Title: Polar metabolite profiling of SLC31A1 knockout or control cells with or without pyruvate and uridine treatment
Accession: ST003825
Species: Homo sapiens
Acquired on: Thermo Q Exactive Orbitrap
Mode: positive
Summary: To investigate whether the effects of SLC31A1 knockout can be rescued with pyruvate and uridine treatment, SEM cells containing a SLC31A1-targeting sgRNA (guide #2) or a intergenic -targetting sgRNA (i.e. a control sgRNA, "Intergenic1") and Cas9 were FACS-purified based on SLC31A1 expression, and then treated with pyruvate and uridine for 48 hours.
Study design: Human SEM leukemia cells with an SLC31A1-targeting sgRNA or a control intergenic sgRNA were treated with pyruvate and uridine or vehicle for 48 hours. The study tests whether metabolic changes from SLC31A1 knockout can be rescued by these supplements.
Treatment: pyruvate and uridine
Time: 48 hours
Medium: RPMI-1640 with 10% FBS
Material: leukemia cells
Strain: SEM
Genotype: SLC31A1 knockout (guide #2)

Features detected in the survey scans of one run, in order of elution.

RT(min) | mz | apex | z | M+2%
10.73 | 376.133 | 6.8e4 | - | -
10.73 | 387.033 | 5.4e4 | - | -
10.73 | 146.045 | 4.8e4 | - | -
10.73 | 135.055 | 4.0e4 | - | -
10.73 | 310.123 | 3.8e4 | - | -
10.76 | 363.091 | 2.6e5 | - | -
10.76 | 737.990 | 1.9e5 | - | -
10.76 | 365.105 | 1.3e5 | - | -
10.76 | 571.999 | 1.1e5 | - | -
10.76 | 231.050 | 1.1e5 | - | -
10.76 | 589.008 | 1.0e5 | - | -
10.76 | 391.043 | 8.9e4 | - | -
10.76 | 358.133 | 5.7e4 | - | -
10.76 | 746.095 | 5.4e4 | - | -
10.76 | 180.050 | 5.1e4 | - | -
10.76 | 458.130 | 4.1e4 | - | -
10.78 | 529.971 | 3.8e5 | 1 | 18
10.78 | 279.071 | 1.5e5 | - | -
10.78 | 155.082 | 1.3e5 | - | -
10.78 | 155.034 | 1.1e5 | - | -
10.78 | 769.078 | 1.0e5 | - | -
10.78 | 627.945 | 7.0e4 | - | -
10.78 | 465.145 | 6.6e4 | - | -
10.78 | 988.085 | 4.1e4 | - | -
10.81 | 97.028 | 3.7e5 | - | -
10.81 | 97.027 | 1.9e5 | - | -
10.81 | 634.997 | 1.3e5 | - | -
10.81 | 463.107 | 1.2e5 | - | -
10.81 | 523.129 | 8.2e4 | - | -
10.81 | 113.035 | 7.1e4 | - | -
10.81 | 307.032 | 6.7e4 | - | -
10.81 | 227.066 | 6.0e4 | - | -
10.81 | 486.015 | 4.8e4 | - | -
10.81 | 399.103 | 4.1e4 | - | -
10.81 | 229.199 | 3.9e4 | - | -
10.81 | 212.056 | 3.9e4 | - | -
10.83 | 570.996 | 3.4e5 | - | -
10.83 | 468.004 | 3.0e5 | 1 | -
10.83 | 809.006 | 2.9e5 | 1 | -
10.83 | 826.034 | 1.4e5 | - | -
10.83 | 442.964 | 8.2e4 | - | -
10.83 | 912.001 | 7.8e4 | - | -
10.83 | 274.972 | 6.5e4 | - | -
10.83 | 292.982 | 6.3e4 | - | -
10.83 | 464.974 | 6.1e4 | - | -
10.83 | 738.992 | 5.9e4 | - | -
10.83 | 933.974 | 5.6e4 | - | -
10.83 | 405.036 | 4.5e4 | - | -
10.83 | 286.076 | 3.9e4 | - | -
10.83 | 178.951 | 3.9e4 | - | -
10.86 | 335.072 | 2.0e5 | - | -
10.86 | 480.098 | 1.2e5 | - | -
10.86 | 830.990 | 1.2e5 | - | -
10.86 | 160.076 | 9.0e4 | - | -
10.86 | 448.972 | 7.5e4 | - | -
10.86 | 572.995 | 6.6e4 | - | -
10.86 | 371.059 | 6.2e4 | - | -
10.86 | 485.053 | 6.1e4 | - | -
10.86 | 450.066 | 3.9e4 | - | -
10.88 | 463.071 | 2.5e5 | 1 | -
10.88 | 280.066 | 1.5e5 | - | -
10.88 | 407.128 | 9.8e4 | - | -
10.88 | 363.066 | 8.4e4 | - | -
10.88 | 338.003 | 6.1e4 | - | -
10.91 | 164.055 | 1.6e5 | - | -
10.91 | 206.114 | 8.2e4 | - | -
10.91 | 768.059 | 5.8e4 | - | -
10.91 | 260.197 | 4.0e4 | - | -
10.93 | 177.051 | 3.1e5 | - | -
10.93 | 134.045 | 2.6e5 | - | -
10.93 | 152.057 | 2.0e5 | - | -
10.93 | 308.097 | 1.4e5 | - | -
10.93 | 370.096 | 1.1e5 | - | -
10.93 | 386.047 | 7.0e4 | - | -
10.93 | 334.087 | 6.7e4 | - | -
10.93 | 309.092 | 6.0e4 | - | -
10.93 | 362.082 | 5.8e4 | - | -
10.93 | 199.032 | 5.2e4 | - | -
10.93 | 361.037 | 4.8e4 | - | -
10.93 | 172.061 | 4.8e4 | - | -
10.93 | 159.040 | 4.1e4 | - | -
10.93 | 137.065 | 3.9e4 | - | -
10.93 | 393.289 | 3.5e4 | - | -
10.93 | 233.077 | 3.3e4 | - | -
10.96 | 247.056 | 1.5e5 | - | -
10.96 | 359.069 | 1.4e5 | - | -
10.96 | 303.047 | 1.1e5 | - | -
10.96 | 394.095 | 5.1e4 | - | -
10.96 | 321.081 | 4.8e4 | - | -
10.96 | 175.181 | 4.2e4 | - | -
10.96 | 205.155 | 4.0e4 | - | -
10.96 | 115.050 | 3.5e4 | - | -
10.98 | 382.107 | 3.7e4 | - | -
11.01 | 362.118 | 4.5e5 | 1 | -
11.01 | 475.068 | 1.8e5 | - | -
11.01 | 333.043 | 1.1e5 | - | -
11.01 | 319.112 | 7.6e4 | - | -
11.01 | 498.145 | 6.2e4 | - | -
11.01 | 277.066 | 4.3e4 | - | -
11.01 | 98.096 | 3.6e4 | - | -
